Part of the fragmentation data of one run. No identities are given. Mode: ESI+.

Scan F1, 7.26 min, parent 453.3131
89.064:139 133.091:166 177.119:66 207.062:64 233.078:54 251.067:47 251.090:67 277.106:54 428.286:72 450.302:611 450.804:573 451.303:165 451.802:45 453.311:999

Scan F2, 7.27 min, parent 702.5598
85.105:127 89.064:539 113.137:104 127.152:69 133.090:999 177.118:487 221.146:153 265.174:71 271.272:79 315.301:84 503.326:79 685.532:295 686.535:120 702.562:498

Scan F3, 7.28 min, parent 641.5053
71.090:77 85.105:158 87.048:60 89.064:536 113.138:66 117.095:80 127.153:60 133.090:999 134.094:58 177.118:389 178.120:50 221.145:106 315.301:60 639.425:181

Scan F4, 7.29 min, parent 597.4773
71.089:67 85.105:194 89.063:591 113.136:63 121.068:60 127.152:61 133.091:999 149.065:74 163.081:70 177.118:411 221.147:75 233.085:75 381.108:94 595.397:211

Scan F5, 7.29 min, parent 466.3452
85.105:59 89.064:278 133.091:285 155.014:68 177.118:131 283.187:64 294.325:999 295.328:223 312.335:216 364.333:113 392.306:144 463.318:309 464.322:147 466.339:130

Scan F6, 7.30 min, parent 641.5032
71.089:73 85.105:129 89.063:625 99.121:45 113.136:49 117.095:64 127.153:65 131.074:54 133.090:999 134.094:53 177.118:401 221.147:71 459.295:51 639.425:97

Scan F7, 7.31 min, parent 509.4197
85.106:167 87.047:95 89.063:860 104.111:326 125.004:104 133.090:999 155.017:99 177.118:443 184.080:287 289.172:108 327.213:128 333.197:105 353.318:115 507.346:574

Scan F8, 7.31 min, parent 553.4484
71.091:112 85.105:201 89.063:674 133.090:999 134.093:59 177.117:550 184.079:153 221.147:111 318.218:86 327.212:59 333.201:55 371.239:56 527.835:63 551.376:216

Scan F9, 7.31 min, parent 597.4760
71.090:71 85.105:143 89.063:564 111.121:38 117.095:61 127.152:42 133.090:999 134.094:60 177.118:418 178.123:40 221.145:82 415.268:51 583.461:39 595.402:126

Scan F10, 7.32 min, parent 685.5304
85.104:105 87.047:87 89.063:496 99.120:60 117.094:80 127.152:66 133.090:999 134.095:80 177.117:431 183.217:66 221.146:92 682.427:107 682.932:64 683.436:95

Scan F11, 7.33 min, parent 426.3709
85.032:825 86.035:45 95.090:30 97.105:31 135.122:35 144.106:173 149.137:28 247.247:28 265.260:28 269.183:29 309.287:72 367.297:106 368.300:26 426.371:999

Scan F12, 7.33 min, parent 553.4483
71.089:97 85.104:201 89.063:805 111.121:66 113.138:61 117.093:60 133.091:999 134.092:60 177.117:455 178.121:69 183.218:56 221.144:92 318.217:57 551.369:148

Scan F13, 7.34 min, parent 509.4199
71.088:98 85.105:194 86.101:86 89.064:699 104.112:243 125.004:107 133.090:999 177.117:392 184.079:225 221.145:96 289.170:74 327.212:119 333.196:89 507.342:145

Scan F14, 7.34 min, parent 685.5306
71.089:76 85.105:146 89.063:535 99.120:110 117.095:97 127.152:95 133.090:999 175.101:67 177.117:543 178.122:66 183.217:76 221.146:105 682.429:92 683.438:80

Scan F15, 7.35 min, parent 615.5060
85.105:120 89.063:440 127.153:62 133.090:999 134.094:62 177.118:461 183.216:106 221.144:113 271.271:62 315.298:66 415.265:142 597.475:292 598.480:113 615.507:77

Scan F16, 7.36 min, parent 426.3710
83.090:42 85.032:999 86.035:45 95.089:44 97.105:30 121.105:42 135.121:46 144.107:193 251.087:46 265.261:43 277.103:45 367.295:124 406.270:50 426.371:992

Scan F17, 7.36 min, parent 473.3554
85.104:8 87.048:6 89.064:35 124.086:7 133.090:28 177.116:12 207.061:8 233.077:10 251.089:8 277.104:11 377.221:8 450.304:9 471.344:6 473.360:999

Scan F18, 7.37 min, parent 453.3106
73.032:52 85.103:75 89.064:219 133.090:203 207.058:46 251.088:146 277.105:110 296.203:64 428.290:91 450.299:980 450.800:620 451.301:169 451.804:54 453.307:999

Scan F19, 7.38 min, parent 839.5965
89.063:8 133.090:15 177.117:7 836.649:7 837.581:5 839.596:999

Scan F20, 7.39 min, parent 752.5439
751.541:999 752.545:372

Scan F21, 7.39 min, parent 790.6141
85.104:79 89.063:401 117.094:100 127.153:89 133.090:999 177.117:576 183.217:203 221.144:128 227.243:80 271.272:102 315.299:113 773.585:231 774.590:104 790.614:710

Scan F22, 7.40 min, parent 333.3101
85.106:98 86.109:48 89.063:129 91.058:279 105.038:144 149.064:999 150.069:122 151.106:56 240.275:463 241.281:62

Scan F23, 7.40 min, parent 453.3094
89.063:161 133.090:111 177.116:65 205.096:61 207.061:72 233.076:101 251.089:130 277.103:98 296.199:58 428.288:87 450.298:957 450.801:686 451.305:243 453.307:999

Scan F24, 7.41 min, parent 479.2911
89.064:71 133.089:91 137.004:450 147.025:40 177.117:42 191.016:176 193.068:52 201.000:103 219.012:999 220.015:81 237.023:93 275.077:64 293.087:77 349.151:80

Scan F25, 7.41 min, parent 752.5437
751.541:999 752.544:379

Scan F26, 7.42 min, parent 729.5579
71.089:76 85.105:124 89.063:541 113.135:55 117.094:80 131.075:58 133.090:999 175.102:55 177.117:521 183.215:152 221.145:106 265.172:54 271.270:58 315.299:55

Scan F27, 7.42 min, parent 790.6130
85.105:107 89.063:405 117.095:96 133.090:999 177.117:559 183.216:160 184.078:100 221.145:150 227.243:82 271.271:117 315.298:114 773.585:232 774.587:110 790.611:681

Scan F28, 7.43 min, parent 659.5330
85.105:89 89.063:524 113.136:81 133.090:999 134.094:81 177.118:531 183.216:159 221.145:106 271.271:107 315.298:90 459.293:140 641.503:313 642.508:108 659.534:137

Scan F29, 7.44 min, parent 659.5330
85.105:94 89.063:451 113.136:85 127.153:95 133.090:999 177.117:519 183.216:158 221.144:123 271.271:94 315.299:96 459.294:121 641.501:258 642.507:80 659.532:119

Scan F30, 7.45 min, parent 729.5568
85.104:117 87.048:57 89.063:562 127.152:81 133.090:999 134.093:78 177.117:449 183.215:160 184.079:93 221.145:144 227.244:67 271.271:77 663.482:62 726.502:67

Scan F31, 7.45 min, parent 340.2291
105.038:319 161.070:92 163.033:110 163.080:326 181.044:83 183.082:94 207.060:202 233.074:176 251.086:294 277.104:161 298.283:92 318.216:130 321.131:104 340.229:999

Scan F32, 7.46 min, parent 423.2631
134.988:109 152.999:430 154.003:14 162.984:331 163.987:15 171.010:12 180.995:999 181.998:43 182.999:11 199.006:156 237.059:47 255.070:16 311.134:16

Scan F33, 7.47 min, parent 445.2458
177.034:31 179.073:134 259.041:104 277.052:18 287.110:29 315.106:140 316.109:19 333.117:81 343.174:33 371.170:31 389.181:193 390.185:35 443.347:999 445.245:440

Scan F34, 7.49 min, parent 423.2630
106.993:12 134.988:120 152.999:482 154.003:14 162.984:354 163.987:16 171.010:13 180.995:999 181.998:40 199.006:159 237.059:40 255.070:12 311.135:13

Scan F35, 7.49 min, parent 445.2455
177.034:14 179.073:56 259.042:48 287.109:12 315.105:61 333.117:40 343.174:14 371.170:15 389.181:86 390.185:14 443.347:999 445.245:188

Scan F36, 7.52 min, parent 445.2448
179.073:35 259.041:30 315.106:38 333.116:24 389.181:49 443.347:999 445.245:107

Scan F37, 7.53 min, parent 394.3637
71.088:87 85.104:293 89.063:999 133.090:872 145.105:146 147.122:124 151.101:218 155.015:273 157.107:106 159.120:116 177.117:194 195.128:878 249.048:81 337.216:139

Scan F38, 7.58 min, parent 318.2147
105.037:318 149.064:496 150.067:726 161.071:198 163.032:181 181.044:154 189.047:170 205.098:184 207.060:365 227.112:208 233.076:266 251.087:508 277.101:319 318.214:999

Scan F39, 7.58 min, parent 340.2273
105.037:999 163.031:100 163.080:812 183.085:92 189.049:111 207.060:298 227.111:133 233.077:175 249.122:128 251.087:280 277.104:257 318.216:141 338.114:143 340.229:823

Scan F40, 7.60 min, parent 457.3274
107.088:13 133.104:16 135.120:15 189.170:58 207.180:119 215.148:28 229.165:113 233.160:44 234.160:13 247.173:33 399.319:72 437.350:59 455.362:64 457.327:999

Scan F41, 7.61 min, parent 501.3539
108.089:177 115.078:202 117.094:679 125.099:164 133.088:183 235.096:191 309.175:910 310.176:204 343.205:326 443.345:999 444.354:320 459.309:254 499.260:150 499.370:781

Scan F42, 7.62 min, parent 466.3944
71.089:130 83.090:65 85.103:200 89.063:999 111.124:67 133.090:877 177.116:277 180.997:81 183.090:60 239.156:69 274.185:135 283.184:131 463.318:97 464.315:72

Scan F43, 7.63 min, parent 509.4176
71.088:57 85.105:100 86.103:35 89.063:999 109.103:42 117.096:92 133.090:766 134.094:86 149.065:153 177.116:250 183.217:48 283.178:58 337.213:127 507.342:98

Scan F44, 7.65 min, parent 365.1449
105.037:85 109.103:48 207.058:85 243.110:79 251.084:75 277.106:64 362.246:60 362.746:135 365.146:999

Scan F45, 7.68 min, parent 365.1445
105.038:107 207.058:57 251.084:66 317.187:198 335.194:263 336.194:50 362.741:84 365.144:999

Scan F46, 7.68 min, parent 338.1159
130.068:156 165.098:179 193.126:742 249.121:135 277.102:174 319.223:117 336.286:116 338.114:999

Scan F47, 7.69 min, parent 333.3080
89.063:43 105.036:304 149.063:999 150.067:105 179.009:37 215.027:46 303.190:37 331.230:168

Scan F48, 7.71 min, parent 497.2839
89.062:9 283.181:8 293.141:11 295.160:9 303.194:14 367.148:22 367.215:15 385.154:11 395.215:31 396.214:11 423.206:22 441.221:151 442.222:22 497.284:999

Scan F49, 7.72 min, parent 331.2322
93.069:32 105.035:179 106.040:40 135.120:29 147.119:33 149.063:999 150.067:133 179.001:30 197.016:35 303.187:46 331.233:177

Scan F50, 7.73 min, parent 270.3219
71.090:170 85.105:130 133.104:34 270.321:999

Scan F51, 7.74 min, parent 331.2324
89.062:40 105.037:291 119.090:38 135.121:39 149.063:999 150.066:130 331.232:310

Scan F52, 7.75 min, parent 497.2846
85.106:39 89.063:70 133.089:134 177.119:50 184.078:44 283.178:86 309.249:39 324.257:65 395.215:39 441.217:137 442.235:38 494.324:45 495.344:41 497.283:999

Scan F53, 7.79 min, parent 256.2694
74.064:24 88.079:116 102.095:85 116.109:45 128.111:19 130.125:47 172.174:23 186.186:23 256.269:999

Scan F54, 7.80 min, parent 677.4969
295.230:5 331.232:5 337.112:167 338.115:31 365.145:356 366.148:76 367.152:19 395.401:6 631.400:18 674.453:6 675.467:17 677.497:999

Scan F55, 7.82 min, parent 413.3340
81.069:18 147.121:18 149.068:16 157.108:29 313.213:28 331.224:119 361.288:15 411.320:15 411.365:26 413.334:999

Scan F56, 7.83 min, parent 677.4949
112.031:67 121.035:26 223.055:39 231.149:241 337.113:191 338.114:34 350.266:503 350.768:199 351.268:42 365.144:478 366.147:84 387.253:35 675.457:35 677.498:999

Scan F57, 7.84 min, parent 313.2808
81.073:19 83.087:18 85.103:11 95.053:18 95.089:41 105.036:368 106.038:15 107.087:11 109.105:30 137.136:15 149.063:999 150.066:52 257.254:15 313.281:101

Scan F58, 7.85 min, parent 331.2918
81.073:120 83.089:52 85.105:97 95.088:399 97.103:79 105.036:235 109.105:150 121.104:62 123.120:87 149.063:999 150.066:107 239.243:97 313.281:188 328.391:47

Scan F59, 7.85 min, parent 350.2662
93.023:158 95.089:78 99.022:98 112.031:999 121.037:202 131.004:497 149.016:585 167.027:394 223.052:770 295.199:71 313.213:454 314.213:83 331.223:963 332.227:205

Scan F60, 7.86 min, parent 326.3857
184.212:22 186.225:226 187.231:32 251.083:7 286.317:7 326.386:999

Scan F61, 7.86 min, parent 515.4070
105.035:117 112.031:803 115.078:103 121.037:252 223.054:530 231.150:738 331.224:230 350.265:489 350.768:298 387.252:182 405.266:106 513.332:111 513.374:104 515.404:999

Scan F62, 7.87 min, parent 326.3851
71.090:5 95.088:6 184.211:25 186.190:9 186.226:206 187.229:26 286.315:6 326.385:999

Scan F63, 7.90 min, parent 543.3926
89.061:373 117.094:999 133.089:585 175.137:485 177.118:326 233.181:250 313.211:275 331.219:351 337.109:291 371.251:282 389.260:488 447.305:747 505.343:370 541.384:594

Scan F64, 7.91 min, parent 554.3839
117.093:18 157.128:11 175.136:22 177.117:13 203.113:13 233.181:12 369.343:24 389.261:20 390.252:12 447.306:17 551.374:80 551.881:37 552.378:39 554.384:999

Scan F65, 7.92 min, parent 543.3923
117.093:999 133.090:500 175.135:607 233.180:340 313.208:416 331.208:304 337.113:302 367.196:283 371.249:223 389.262:839 429.291:238 447.304:626 505.346:468 541.383:504

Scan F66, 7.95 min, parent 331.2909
81.073:161 93.073:159 95.088:296 109.105:182 117.072:158 119.088:263 121.104:128 131.088:165 133.104:170 145.103:280 147.120:220 149.064:999 161.136:194 329.256:140

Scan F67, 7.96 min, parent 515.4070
112.030:173 149.014:237 223.053:368 231.148:740 240.150:165 313.212:188 331.222:616 332.222:172 350.265:863 350.769:456 351.268:167 387.247:371 513.374:156 515.401:999

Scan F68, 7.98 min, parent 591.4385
81.072:13 393.360:16 411.371:999 412.374:321 413.378:50 429.382:37 430.384:13 589.441:110

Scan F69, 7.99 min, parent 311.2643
81.073:273 95.088:370 105.036:255 107.089:102 109.104:263 123.119:135 127.114:147 135.120:221 149.063:674 149.135:100 153.130:111 155.146:289 169.126:999 181.163:100

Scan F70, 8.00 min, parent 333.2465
95.088:58 105.036:406 109.103:37 149.062:999 150.066:109 331.225:44 333.248:286

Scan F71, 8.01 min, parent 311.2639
81.073:267 93.073:143 95.089:283 105.036:303 107.089:158 109.104:321 135.121:159 149.062:687 155.147:234 169.126:999 169.163:141 183.141:310 251.241:171 279.237:105

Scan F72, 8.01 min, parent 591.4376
81.073:21 157.105:11 393.360:14 411.370:999 412.374:341 413.376:47 429.382:39 430.388:11 589.439:113 591.440:13

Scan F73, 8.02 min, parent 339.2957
81.073:98 83.089:97 95.087:129 97.101:43 105.036:376 107.086:64 109.104:78 121.105:74 135.119:74 163.080:236 331.222:40 337.112:999 337.168:48 339.297:152

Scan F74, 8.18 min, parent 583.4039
117.096:12 157.106:12 175.136:9 233.178:11 313.201:9 331.211:7 389.254:24 447.299:21 505.347:10 563.383:16 580.393:17 580.898:17 581.398:16 583.405:999

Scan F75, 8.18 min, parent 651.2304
309.286:19 337.111:999 338.114:198 339.118:24 369.217:12 648.420:182 648.921:107 649.334:12 649.425:46

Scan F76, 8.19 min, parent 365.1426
109.069:41 123.084:119 135.084:53 137.100:38 179.146:297 180.152:43 243.101:73 363.295:79 365.142:999

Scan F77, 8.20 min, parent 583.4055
152.996:23 162.983:29 180.993:155 199.003:37 235.004:89 236.009:36 244.989:66 263.000:242 264.004:107 265.002:36 319.063:25 450.205:25 580.408:32 583.404:999

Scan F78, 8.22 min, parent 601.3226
179.071:143 259.039:161 315.102:391 316.106:50 443.188:42 471.185:97 499.252:118 500.256:36 501.267:47 527.248:163 528.252:46 545.259:166 546.263:42 601.323:999

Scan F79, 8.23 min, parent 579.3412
152.998:76 162.982:87 180.993:480 199.004:88 216.993:78 219.009:101 235.004:355 237.057:98 244.989:205 263.000:999 264.004:77 319.064:143 393.139:51 449.202:79

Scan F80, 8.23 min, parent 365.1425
123.081:79 179.145:151 307.230:43 363.295:56 365.142:999

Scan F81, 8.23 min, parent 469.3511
118.067:17 130.068:46 132.083:31 144.084:44 146.063:177 159.095:373 160.098:37 170.064:30 188.074:999 189.077:134 205.101:122 466.541:25 467.271:25 467.547:21

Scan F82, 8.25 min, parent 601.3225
177.032:32 179.071:124 259.038:145 315.103:379 316.106:47 443.188:35 471.184:89 499.253:105 501.270:43 527.248:159 528.251:42 545.259:164 546.262:44 601.323:999

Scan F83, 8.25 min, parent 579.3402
152.997:61 162.982:72 180.993:486 199.003:85 216.994:90 219.009:89 235.004:365 237.056:92 244.989:182 262.999:999 264.003:96 319.064:142 393.138:56 449.203:67

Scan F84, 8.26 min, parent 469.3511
130.068:47 132.083:59 144.083:49 146.062:169 159.095:397 160.097:59 170.064:26 188.074:999 189.077:171 205.100:131 206.101:32 466.546:105 467.267:77 467.547:44

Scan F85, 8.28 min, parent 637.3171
147.118:71 239.051:34 295.111:18 337.030:216 338.031:24 393.093:310 394.095:60 469.126:48 525.189:307 526.191:82 581.253:999 582.256:291 583.262:56 637.317:372

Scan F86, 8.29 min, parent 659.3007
337.111:99 345.219:17 363.229:15 583.257:25 601.318:14 639.325:25 656.455:30 657.402:15 657.469:74 659.299:999

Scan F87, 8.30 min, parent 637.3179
147.120:84 239.051:54 295.116:30 337.030:319 338.033:26 393.093:396 394.096:57 469.126:67 525.190:298 526.193:99 581.253:999 582.258:365 583.259:55 637.318:340

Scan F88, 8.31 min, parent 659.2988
337.112:196 338.114:79 339.293:58 345.209:40 346.221:40 347.259:58 349.244:31 363.232:43 582.256:35 657.459:122 659.299:999

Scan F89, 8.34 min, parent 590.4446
108.089:320 117.093:999 143.037:426 171.033:249 175.136:623 189.043:366 233.177:331 295.156:245 323.150:417 379.214:749 397.227:855 411.371:290 533.259:523 588.430:295

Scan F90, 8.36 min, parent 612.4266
117.093:26 175.135:16 233.181:14 283.269:26 315.101:15 317.175:16 389.255:17 447.301:19 505.341:16 609.349:24 609.414:16 609.919:14 610.351:17 612.426:999

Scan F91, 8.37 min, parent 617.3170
259.040:125 269.140:229 315.102:291 393.976:171 413.981:110 455.992:124 476.003:152 477.995:318 540.013:720 558.026:270 561.251:122 613.931:190 614.432:134 617.317:999

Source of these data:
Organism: Homo sapiens
Mass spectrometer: maXis
Preparation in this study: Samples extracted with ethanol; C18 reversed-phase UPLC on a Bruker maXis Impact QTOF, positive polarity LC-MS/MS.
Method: C18 RP-UPLC maXis Impact positive mode
Clinical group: healthy late preterm infant
Material: feces
